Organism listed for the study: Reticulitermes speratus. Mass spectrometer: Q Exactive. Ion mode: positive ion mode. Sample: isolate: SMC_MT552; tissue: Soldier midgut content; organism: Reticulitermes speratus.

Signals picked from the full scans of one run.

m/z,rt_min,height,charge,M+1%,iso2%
334.960,18.99,2.7e4,-,-,-
304.307,18.99,2.6e4,-,-,-
385.220,18.99,2.5e4,-,-,-
251.185,18.99,2.4e4,-,-,-
296.971,19.04,2.6e4,-,-,-
471.326,19.07,3.7e4,-,-,-
364.986,19.07,3.7e4,-,-,-
394.217,19.10,1.3e5,1,25,-
337.167,19.10,2.8e4,-,-,-
372.883,19.10,2.4e4,-,-,-
251.164,19.10,2.3e4,-,-,-
308.295,19.13,1.0e5,-,-,-
397.331,19.13,2.7e4,-,-,-
430.244,19.18,2.9e4,-,-,-
441.252,19.18,2.2e4,-,-,-
378.978,19.21,2.9e4,-,-,-
345.131,19.21,2.2e4,-,-,-
425.914,19.23,3.0e4,-,-,-
297.082,19.23,2.9e4,-,-,-
676.298,19.23,2.5e4,-,-,-
436.379,19.27,8.8e4,1,40,-
305.216,19.27,3.7e4,-,-,-
353.190,19.27,3.1e4,-,-,-
320.207,19.29,2.4e4,-,-,-
335.033,19.32,3.0e4,-,-,-
295.149,19.35,2.4e4,-,-,-
681.254,19.37,2.5e4,-,-,-
330.916,19.37,2.2e4,-,-,-
254.211,19.40,3.2e4,-,-,-
338.907,19.40,2.8e4,-,-,-
321.206,19.40,2.7e4,-,-,-
315.141,19.40,2.6e4,-,-,-
332.068,19.40,2.5e4,-,-,-
414.173,19.40,2.4e4,-,-,-
833.242,19.43,2.4e4,-,-,-
676.298,19.43,2.2e4,-,-,-
251.037,19.45,2.6e4,-,-,-
323.932,19.51,2.3e4,-,-,-
433.215,19.54,2.4e4,-,-,-
255.944,19.57,3.9e4,-,-,-
241.180,19.60,4.5e4,-,-,-
464.144,19.60,4.1e4,-,-,-
533.842,19.60,3.8e4,-,-,-
328.011,19.60,3.7e4,-,-,-
330.977,19.60,3.3e4,-,-,-
335.222,19.60,3.0e4,-,-,-
229.180,19.64,1.3e5,-,-,-
266.173,19.64,1.1e5,-,-,-
266.152,19.64,1.0e5,-,-,-
393.066,19.64,6.1e4,-,-,-
446.291,19.64,5.5e4,-,-,-
362.303,19.64,5.3e4,-,-,-
570.458,19.64,4.8e4,-,-,-
406.293,19.64,4.7e4,-,-,-
555.354,19.64,4.1e4,-,-,-
227.164,19.64,4.0e4,-,-,-
260.194,19.64,4.0e4,-,-,-
285.206,19.64,3.5e4,-,-,-
245.175,19.64,3.2e4,-,-,-
326.996,19.64,3.0e4,-,-,-
247.087,19.64,2.7e4,-,-,-
403.353,19.67,8.7e4,-,-,-
229.193,19.67,5.0e4,-,-,-
302.934,19.67,4.5e4,-,-,-
512.331,19.67,3.8e4,-,-,-
288.218,19.67,3.7e4,-,-,-
357.300,19.67,3.5e4,-,-,-
539.164,19.67,3.2e4,-,-,-
474.136,19.67,3.1e4,-,-,-
265.132,19.67,2.8e4,-,-,-
252.951,19.67,2.8e4,-,-,-
241.204,19.67,2.5e4,-,-,-
259.966,19.70,6.7e4,-,-,-
379.249,19.70,5.6e4,-,-,-
445.120,19.70,4.8e4,-,-,-
872.543,19.70,4.6e4,-,-,-
286.238,19.70,3.6e4,-,-,-
251.047,19.70,2.2e4,-,-,-
401.262,19.73,7.3e4,-,-,-
297.082,19.76,2.2e4,-,-,-
423.777,19.82,6.8e4,-,-,-
339.904,19.82,3.9e4,-,-,-
304.230,19.85,4.0e4,-,-,-
270.279,19.85,2.7e4,-,-,-
414.270,19.85,2.5e4,-,-,-
323.957,19.85,2.4e4,-,-,-
311.946,19.85,2.4e4,-,-,-
740.464,19.88,2.9e4,-,-,-
380.017,19.88,2.5e4,-,-,-
533.341,19.91,7.0e4,-,-,-
364.986,19.91,2.7e4,-,-,-
245.175,19.91,2.1e4,-,-,-
452.322,19.94,2.1e4,-,-,-
716.486,19.97,5.2e4,-,-,-
687.202,19.97,2.8e4,-,-,-
291.991,19.97,2.4e4,-,-,-
614.484,19.99,3.2e4,-,-,-
254.881,19.99,2.3e4,-,-,-
372.883,19.99,2.2e4,-,-,-
358.277,20.02,3.4e4,-,-,-
385.351,20.05,8.0e4,1,20,-
429.405,20.05,2.5e4,-,-,-
422.303,20.07,5.4e4,-,-,-
348.071,20.07,3.4e4,-,-,-
441.888,20.07,2.2e4,-,-,-
477.358,20.10,1.1e5,1,29,-
414.173,20.10,2.9e4,-,-,-
702.536,20.10,2.4e4,-,-,-
283.263,20.10,2.2e4,-,-,-
271.916,20.13,3.4e4,-,-,-
681.253,20.13,3.2e4,-,-,-
476.307,20.13,2.4e4,-,-,-
241.216,20.13,2.3e4,-,-,-
761.221,20.13,2.2e4,-,-,-
297.242,20.13,2.2e4,-,-,-
406.329,20.15,7.7e4,1,29,-
320.869,20.15,4.9e4,-,-,-
273.095,20.15,2.6e4,-,-,-
423.307,20.15,2.5e4,-,-,-
304.190,20.15,2.1e4,-,-,-
322.868,20.18,3.2e4,-,-,-
717.490,20.18,2.4e4,-,-,-
335.222,20.18,2.3e4,-,-,-
536.335,20.24,5.2e4,-,-,-
339.345,20.24,5.0e4,-,-,-
356.076,20.24,2.7e4,-,-,-
342.264,20.24,2.6e4,-,-,-
477.223,20.26,3.6e4,-,-,-
315.141,20.26,2.7e4,-,-,-
314.944,20.28,3.0e4,-,-,-
338.009,20.28,2.3e4,-,-,-
304.263,20.31,3.0e4,-,-,-
286.927,20.31,2.6e4,-,-,-
355.284,20.31,2.4e4,-,-,-
251.001,20.31,2.1e4,-,-,-
249.185,20.31,2.1e4,-,-,-
436.342,20.35,2.5e4,-,-,-
430.244,20.35,2.5e4,-,-,-
466.329,20.37,3.6e4,-,-,-
794.325,20.37,3.1e4,-,-,-
371.167,20.37,2.2e4,-,-,-
252.980,20.40,2.5e4,-,-,-
377.018,20.40,2.4e4,-,-,-
254.211,20.42,6.8e4,-,-,-
556.338,20.42,4.3e4,-,-,-
571.433,20.42,3.7e4,-,-,-
357.236,20.42,3.3e4,-,-,-
395.277,20.42,2.8e4,-,-,-
272.222,20.46,1.1e5,-,-,-
513.430,20.46,3.2e4,-,-,-
420.319,20.46,2.8e4,-,-,-
332.960,20.46,2.6e4,-,-,-
384.839,20.46,2.4e4,-,-,-
241.204,20.46,2.2e4,-,-,-
325.178,20.49,3.2e4,-,-,-
330.916,20.49,2.5e4,-,-,-
494.250,20.52,4.5e4,-,-,-
372.883,20.52,2.2e4,-,-,-
394.218,20.54,6.6e4,-,-,-
378.244,20.54,6.0e4,-,-,-
356.262,20.54,3.5e4,-,-,-
285.298,20.54,3.4e4,-,-,-
371.316,20.54,2.3e4,-,-,-
512.331,20.57,3.1e4,-,-,-
341.905,20.57,2.7e4,-,-,-
429.405,20.57,2.3e4,-,-,-
480.234,20.57,2.2e4,-,-,-
298.073,20.57,2.2e4,-,-,-
304.230,20.60,4.3e4,-,-,-
658.510,20.60,2.9e4,-,-,-
366.866,20.63,3.2e4,-,-,-
681.253,20.63,2.6e4,-,-,-
335.222,20.63,2.5e4,-,-,-
285.969,20.67,3.5e4,-,-,-
330.966,20.69,6.5e4,-,-,-
251.037,20.69,2.5e4,-,-,-
503.374,20.73,7.9e4,-,-,-
236.957,20.73,3.3e4,-,-,-
828.517,20.73,3.2e4,-,-,-
283.225,20.73,2.7e4,-,-,-
300.024,20.73,2.4e4,-,-,-
242.211,20.76,1.1e5,-,-,-
229.180,20.76,8.5e4,-,-,-
379.249,20.76,7.5e4,-,-,-
490.317,20.76,6.5e4,-,-,-
286.238,20.76,5.2e4,-,-,-
343.284,20.76,3.9e4,-,-,-
333.974,20.76,3.8e4,-,-,-
227.016,20.76,3.6e4,-,-,-
320.207,20.76,2.9e4,-,-,-
386.254,20.76,2.9e4,-,-,-
274.975,20.76,2.5e4,-,-,-
368.316,20.79,1.3e5,-,-,-
266.173,20.79,1.2e5,-,-,-
227.212,20.79,1.1e5,-,-,-
245.175,20.79,1.1e5,-,-,-
340.321,20.79,9.4e4,-,-,-
227.164,20.79,8.9e4,-,-,-
362.303,20.79,8.1e4,-,-,-
287.074,20.79,7.0e4,-,-,-
760.221,20.79,6.4e4,-,-,-
696.437,20.79,6.0e4,-,-,-
236.162,20.79,4.3e4,-,-,-
438.379,20.79,4.2e4,-,-,-
296.971,20.79,3.3e4,-,-,-
326.295,20.79,3.1e4,-,-,-
566.383,20.79,3.0e4,-,-,-
317.936,20.79,3.0e4,-,-,-
243.006,20.79,2.7e4,-,-,-
232.006,20.79,2.3e4,-,-,-
266.152,20.82,1.1e5,-,-,-
251.200,20.82,3.2e4,-,-,-
330.008,20.82,2.8e4,-,-,-
288.993,20.82,2.6e4,-,-,-
304.176,20.82,2.5e4,-,-,-
251.164,20.82,2.1e4,-,-,-
309.948,20.96,2.2e4,-,-,-
339.345,20.98,2.5e4,-,-,-
463.426,21.01,3.0e4,-,-,-
302.971,21.01,3.0e4,-,-,-
334.310,21.06,1.2e5,1,29,-
585.449,21.08,4.0e4,-,-,-
545.457,21.08,3.1e4,-,-,-
260.153,21.10,2.5e4,-,-,-
335.222,21.10,2.5e4,-,-,-
794.325,21.14,2.7e4,-,-,-
606.315,21.17,9.9e4,1,23,-
622.288,21.17,8.5e4,-,-,-
534.356,21.17,6.8e4,1,32,-
646.303,21.17,6.1e4,-,-,-
304.267,21.17,5.0e4,-,-,-
421.331,21.17,4.7e4,-,-,-
668.285,21.17,4.4e4,-,-,-
684.259,21.17,3.1e4,-,-,-
415.342,21.17,2.6e4,-,-,-
266.938,21.21,4.7e4,-,-,-
576.366,21.21,3.5e4,-,-,-
661.270,21.21,2.6e4,-,-,-
479.373,21.21,2.5e4,-,-,-
539.164,21.24,3.5e4,-,-,-
364.986,21.28,2.7e4,-,-,-
522.356,21.28,2.6e4,-,-,-
609.389,21.28,2.5e4,-,-,-
251.185,21.28,2.3e4,-,-,-
266.123,21.28,2.2e4,-,-,-
512.331,21.30,3.5e4,-,-,-
291.991,21.30,2.5e4,-,-,-
658.406,21.33,3.7e4,-,-,-
366.866,21.33,2.9e4,-,-,-
526.431,21.35,2.9e4,-,-,-
477.223,21.38,4.0e4,-,-,-
355.284,21.38,2.7e4,-,-,-
243.043,21.38,2.6e4,-,-,-
338.009,21.38,2.4e4,-,-,-
395.220,21.40,3.7e4,-,-,-
335.314,21.40,2.2e4,-,-,-
452.269,21.43,5.7e4,-,-,-
960.596,21.43,3.2e4,-,-,-
589.248,21.43,3.0e4,-,-,-
428.295,21.43,2.9e4,-,-,-
676.298,21.43,2.8e4,-,-,-
345.940,21.43,2.4e4,-,-,-
332.279,21.46,4.5e4,-,-,-
638.430,21.46,2.8e4,-,-,-
310.977,21.46,2.3e4,-,-,-
277.910,21.46,2.2e4,-,-,-
498.262,21.46,2.1e4,-,-,-
503.373,21.49,6.2e4,1,33,-
525.356,21.49,2.4e4,-,-,-
241.204,21.49,2.3e4,-,-,-
378.978,21.53,2.4e4,-,-,-
834.241,21.53,2.2e4,-,-,-
614.484,21.59,3.3e4,-,-,-
380.017,21.59,2.7e4,-,-,-
365.867,21.61,2.3e4,-,-,-
271.916,21.66,2.5e4,-,-,-
318.228,21.66,2.2e4,-,-,-
492.345,21.69,7.4e4,1,39,-
350.893,21.69,2.7e4,-,-,-
702.537,21.69,2.4e4,-,-,-
761.221,21.69,2.3e4,-,-,-
226.012,21.69,2.3e4,-,-,-
334.310,21.71,4.0e4,-,-,-
833.242,21.71,2.8e4,-,-,-
334.960,21.71,2.2e4,-,-,-
343.165,21.73,4.0e4,-,-,-
304.230,21.77,4.7e4,-,-,-
343.303,21.77,2.4e4,-,-,-
555.354,21.77,2.2e4,-,-,-
315.141,21.83,2.3e4,-,-,-
309.948,21.85,2.3e4,-,-,-
458.400,21.88,2.2e4,-,-,-
505.389,21.90,3.2e4,-,-,-
295.149,21.98,2.4e4,-,-,-
595.505,22.00,7.3e4,-,-,-
572.333,22.00,6.9e4,-,-,-
834.239,22.00,2.9e4,-,-,-
283.225,22.00,2.8e4,-,-,-
653.415,22.00,2.7e4,-,-,-
433.214,22.03,2.2e4,-,-,-
304.230,22.07,4.5e4,-,-,-
361.913,22.10,2.6e4,-,-,-
502.411,22.10,2.3e4,-,-,-
327.337,22.13,2.8e4,-,-,-
473.342,22.15,1.1e5,1,22,-
437.259,22.15,1.0e5,1,29,-
396.232,22.15,4.1e4,-,-,-
267.009,22.15,2.9e4,-,-,-
245.175,22.15,2.7e4,-,-,-
356.076,22.15,2.3e4,-,-,-
379.751,22.15,2.2e4,-,-,-
305.242,22.15,2.1e4,-,-,-
380.209,22.18,4.8e4,-,-,-
378.209,22.18,3.8e4,-,-,-
313.037,22.18,3.6e4,-,-,-
379.098,22.18,2.4e4,-,-,-
254.881,22.23,2.2e4,-,-,-
677.433,22.26,3.7e4,-,-,-
395.277,22.26,2.5e4,-,-,-
241.216,22.26,2.4e4,-,-,-
422.290,22.26,2.2e4,-,-,-
282.905,22.29,2.9e4,-,-,-
306.894,22.29,2.4e4,-,-,-
298.073,22.29,2.3e4,-,-,-
319.872,22.29,2.3e4,-,-,-
386.254,22.29,2.3e4,-,-,-
222.170,22.29,2.2e4,-,-,-
555.353,22.29,2.1e4,-,-,-
969.321,22.32,1.2e5,1,47,-
915.335,22.32,8.9e4,-,-,-
295.004,22.32,8.6e4,-,-,-
907.852,22.32,6.7e4,-,-,-
357.300,22.32,5.3e4,-,-,-
1037.309,22.32,4.4e4,-,-,-
241.204,22.32,3.8e4,-,-,-
274.274,22.32,2.8e4,-,-,-
252.147,22.32,2.4e4,-,-,-
328.011,22.32,2.4e4,-,-,-
311.013,22.32,2.3e4,-,-,-
226.159,22.32,2.3e4,-,-,-
309.164,22.32,2.3e4,-,-,-
338.907,22.32,2.2e4,-,-,-
904.873,22.36,1.2e5,1,56,-
916.411,22.36,5.1e4,1,86,-
285.969,22.36,4.8e4,-,-,-
348.071,22.36,3.1e4,-,-,-
415.342,22.36,2.8e4,-,-,-
304.176,22.36,2.8e4,-,-,-
335.222,22.36,2.3e4,-,-,-
291.991,22.39,2.6e4,-,-,-
249.206,22.39,2.5e4,-,-,-
339.131,22.42,3.8e4,-,-,-
357.236,22.42,3.4e4,-,-,-
401.764,22.42,3.1e4,-,-,-
309.948,22.42,2.3e4,-,-,-
251.001,22.42,2.3e4,-,-,-
615.455,22.45,2.8e4,-,-,-
304.230,22.51,4.3e4,-,-,-
794.325,22.54,2.2e4,-,-,-
318.191,22.58,2.2e4,-,-,-
593.442,22.64,3.0e4,-,-,-
476.307,22.64,2.8e4,-,-,-
270.279,22.64,2.1e4,-,-,-
300.024,22.67,2.6e4,-,-,-
307.256,22.67,2.1e4,-,-,-
375.326,22.72,7.0e4,-,-,-
422.326,22.72,3.1e4,-,-,-
653.415,22.72,3.0e4,-,-,-
571.429,22.72,2.9e4,2,62,-
365.867,22.72,2.4e4,-,-,-
455.296,22.72,2.3e4,-,-,-
251.047,22.72,2.3e4,-,-,-
392.352,22.75,9.1e4,1,28,-
394.293,22.75,2.7e4,-,-,-
384.293,22.75,2.6e4,-,-,-
305.242,22.75,2.2e4,-,-,-
373.901,22.78,2.8e4,-,-,-
260.154,22.78,2.8e4,-,-,-
262.165,22.78,2.1e4,-,-,-
454.293,22.81,6.7e4,-,-,-
343.303,22.81,3.4e4,-,-,-
512.331,22.81,3.3e4,-,-,-
664.491,22.81,3.0e4,-,-,-
833.242,22.81,2.3e4,-,-,-
304.266,22.83,4.6e4,-,-,-
528.426,22.83,2.9e4,-,-,-
431.238,22.86,5.6e4,1,42,-
251.128,22.86,2.6e4,-,-,-
310.310,22.86,2.5e4,-,-,-
515.179,22.86,2.3e4,-,-,-
262.069,22.86,2.2e4,-,-,-
368.425,22.89,7.0e4,-,-,-
614.484,22.89,2.8e4,-,-,-
718.503,22.91,3.0e4,-,-,-
240.930,22.91,2.4e4,-,-,-
286.927,22.91,2.3e4,-,-,-
573.901,22.94,9.4e4,-,-,-
742.445,22.94,4.3e4,-,-,-
401.764,22.94,2.4e4,-,-,-
549.416,22.96,3.6e4,2,58,-
